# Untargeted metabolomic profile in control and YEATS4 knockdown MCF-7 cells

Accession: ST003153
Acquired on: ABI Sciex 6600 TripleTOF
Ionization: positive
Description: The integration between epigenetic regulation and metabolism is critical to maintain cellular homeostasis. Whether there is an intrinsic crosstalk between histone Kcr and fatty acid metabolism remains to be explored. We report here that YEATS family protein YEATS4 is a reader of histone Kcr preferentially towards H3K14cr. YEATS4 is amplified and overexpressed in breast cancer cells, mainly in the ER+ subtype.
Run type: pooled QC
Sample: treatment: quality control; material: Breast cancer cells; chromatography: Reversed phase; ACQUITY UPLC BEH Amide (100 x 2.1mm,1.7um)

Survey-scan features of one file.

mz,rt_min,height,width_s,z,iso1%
802.571,2.10,4.6e3,6,-,-
724.557,2.10,1.7e3,4,-,-
800.649,2.11,1.0e4,5,1,53
649.543,2.11,3.0e3,4,1,43
282.130,2.11,2.2e3,6,1,25
245.202,2.11,2.0e3,8,-,-
825.595,2.11,1.7e3,3,-,-
625.546,2.12,9.1e3,4,1,36
623.528,2.12,4.0e3,4,1,44
784.211,2.12,2.3e3,5,-,-
186.229,2.12,1.9e3,4,-,-
651.561,2.12,1.6e3,5,1,40
756.271,2.13,3.6e3,4,-,-
777.568,2.13,2.4e3,7,-,-
398.777,2.13,2.1e3,4,-,-
797.561,2.14,3.1e3,2,-,-
160.080,2.14,2.6e3,4,-,-
778.081,2.14,2.1e3,4,1,66
177.107,2.14,1.9e3,6,-,-
538.191,2.14,1.6e3,5,-,-
764.059,2.14,1.6e3,4,-,-
298.358,2.15,3.1e3,8,-,-
765.067,2.15,3.1e3,4,1,49
599.524,2.15,2.8e3,6,1,57
256.309,2.15,2.4e3,14,-,-
730.330,2.16,6.1e3,4,-,-
385.768,2.16,3.4e3,6,2,32
751.049,2.16,2.5e3,5,-,-
597.512,2.16,2.3e3,6,1,46
751.558,2.17,5.2e3,5,2,82
771.546,2.17,5.2e3,6,-,-
737.530,2.17,5.0e3,6,-,-
414.372,2.17,1.8e3,6,-,-
712.520,2.18,6.4e3,6,-,-
454.407,2.18,3.9e3,5,1,21
184.079,2.18,3.8e3,11,-,-
603.559,2.18,3.7e3,5,1,55
1103.327,2.18,3.5e3,3,1,70
703.386,2.18,3.3e3,5,-,-
601.544,2.18,2.2e3,6,-,-
